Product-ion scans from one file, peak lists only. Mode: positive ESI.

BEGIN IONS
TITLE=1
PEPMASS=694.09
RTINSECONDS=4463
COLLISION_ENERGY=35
490.39 102
531.34 183
536.13 103
537.06 197
554.25 120
576.27 270
585.48 239
602.62 181
605.14 224
610.63 106
614.14 159
620.08 163
621.60 329
627.90 149
629.20 199
630.94 142
633.78 238
649.48 383
674.50 209
675.58 584
676.50 329
678.46 471
679.93 276
680.62 380
681.57 999
682.57 361
683.93 458
684.95 364
END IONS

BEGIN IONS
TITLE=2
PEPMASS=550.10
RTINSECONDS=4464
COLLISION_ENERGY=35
362.38 79
363.32 167
402.35 85
408.18 80
422.21 117
434.74 90
459.83 191
475.19 174
478.01 91
479.04 187
485.29 209
486.25 194
489.80 137
491.33 112
505.56 140
506.43 199
507.61 218
529.75 121
531.33 90
532.13 999
533.31 128
534.14 108
535.05 311
537.84 333
539.28 184
540.45 455
541.20 191
549.78 132
END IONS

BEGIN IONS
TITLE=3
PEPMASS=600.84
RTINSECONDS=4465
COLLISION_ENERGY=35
341.39 205
376.26 211
411.24 208
422.58 201
457.35 287
472.39 225
491.22 303
511.28 339
516.55 276
522.08 317
523.23 296
537.13 375
538.52 206
543.24 226
551.40 249
556.32 260
572.34 336
582.37 410
583.35 887
584.74 480
586.25 286
586.88 241
588.56 999
589.48 226
591.33 383
592.20 394
596.57 228
600.84 295
END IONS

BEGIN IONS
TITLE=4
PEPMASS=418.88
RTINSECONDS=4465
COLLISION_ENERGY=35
290.73 259
300.32 223
341.80 291
345.03 227
346.04 417
346.98 327
348.14 305
354.09 192
356.61 355
357.98 228
359.02 176
362.09 264
374.28 566
375.14 217
376.23 458
390.17 219
392.68 414
393.59 244
400.37 841
401.22 882
402.33 218
403.15 274
404.03 182
406.66 461
408.87 383
409.69 221
410.69 221
418.80 999
END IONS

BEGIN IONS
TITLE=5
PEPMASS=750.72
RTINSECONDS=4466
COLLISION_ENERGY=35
240.13 102
260.26 98
315.16 85
325.19 116
353.24 340
354.14 150
388.42 113
405.37 86
422.32 166
440.30 241
450.26 141
457.46 121
467.21 431
468.27 379
475.50 657
485.30 515
508.43 244
565.40 617
621.85 320
656.71 137
661.55 507
665.47 999
666.13 91
676.41 91
733.03 526
735.31 84
737.92 111
741.79 157
END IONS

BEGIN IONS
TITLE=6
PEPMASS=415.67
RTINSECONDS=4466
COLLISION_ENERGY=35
324.89 223
327.09 211
328.42 139
341.18 999
342.55 427
344.02 493
344.82 554
352.80 153
353.85 155
355.23 369
357.11 201
358.45 142
359.25 139
370.87 908
371.69 230
372.31 155
374.01 200
387.11 263
388.59 560
389.85 166
397.18 810
398.13 273
400.00 155
401.02 256
404.72 286
406.06 451
407.02 221
415.95 261
END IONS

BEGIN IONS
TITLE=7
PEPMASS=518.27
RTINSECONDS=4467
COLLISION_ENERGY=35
322.16 292
322.86 79
382.89 118
424.93 119
427.17 83
438.03 86
443.94 83
446.56 382
447.41 233
454.02 227
455.61 155
458.91 68
461.25 83
473.64 92
475.37 319
498.66 129
499.67 180
500.30 999
501.41 145
502.25 85
503.03 195
505.12 74
505.88 93
506.73 399
508.56 227
509.71 193
510.69 74
518.05 76
END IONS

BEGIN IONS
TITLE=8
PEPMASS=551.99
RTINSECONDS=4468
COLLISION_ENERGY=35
374.36 999
403.08 83
404.16 384
408.11 662
408.92 162
439.21 83
460.11 79
475.21 95
478.01 102
483.66 114
485.62 115
487.75 89
489.81 76
490.93 154
492.08 214
507.89 239
509.21 369
531.81 81
533.36 471
534.44 377
535.55 97
536.89 228
537.80 103
539.72 342
540.82 309
541.92 189
542.84 216
551.82 95
END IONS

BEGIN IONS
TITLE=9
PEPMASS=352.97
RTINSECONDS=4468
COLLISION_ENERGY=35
278.91 108
288.81 122
290.89 137
292.80 279
295.07 161
296.37 260
297.26 163
308.06 271
309.00 291
310.83 296
312.03 203
314.78 163
324.95 138
326.13 196
326.75 307
328.13 122
329.38 278
330.00 999
334.18 135
335.17 490
337.39 102
342.98 205
344.00 192
344.93 117
346.85 214
347.72 173
350.31 119
352.87 781
END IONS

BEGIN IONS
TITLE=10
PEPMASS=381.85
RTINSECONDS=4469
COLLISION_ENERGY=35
233.74 298
238.77 231
261.99 138
269.08 153
307.54 999
309.11 159
310.09 289
319.10 144
322.36 169
323.07 246
325.28 228
326.39 225
331.56 143
337.21 640
338.10 433
338.95 285
346.62 162
355.31 405
356.02 238
358.93 493
363.30 495
364.15 882
365.23 360
371.70 221
372.84 478
378.75 270
381.58 911
382.23 260
END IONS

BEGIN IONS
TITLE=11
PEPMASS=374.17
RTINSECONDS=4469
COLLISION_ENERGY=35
226.14 277
300.12 905
300.88 249
302.95 180
309.01 147
317.13 168
318.06 228
319.03 193
329.13 212
329.95 240
330.96 265
331.95 116
332.94 134
336.82 132
338.55 153
347.05 134
347.82 249
348.74 122
351.82 132
355.97 745
357.02 192
359.42 241
362.47 281
363.78 151
364.66 511
365.60 208
368.85 157
373.79 999
END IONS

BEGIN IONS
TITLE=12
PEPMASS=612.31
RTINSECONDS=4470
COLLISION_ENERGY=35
402.50 344
436.06 182
471.81 277
481.74 230
484.32 240
493.78 185
502.78 273
530.55 223
537.61 239
538.46 271
547.39 193
555.70 185
567.20 204
567.97 477
569.58 235
571.98 295
591.97 700
593.92 999
594.85 384
595.58 228
596.55 229
597.26 398
597.88 302
599.40 206
600.15 869
601.27 224
602.32 432
603.60 805
END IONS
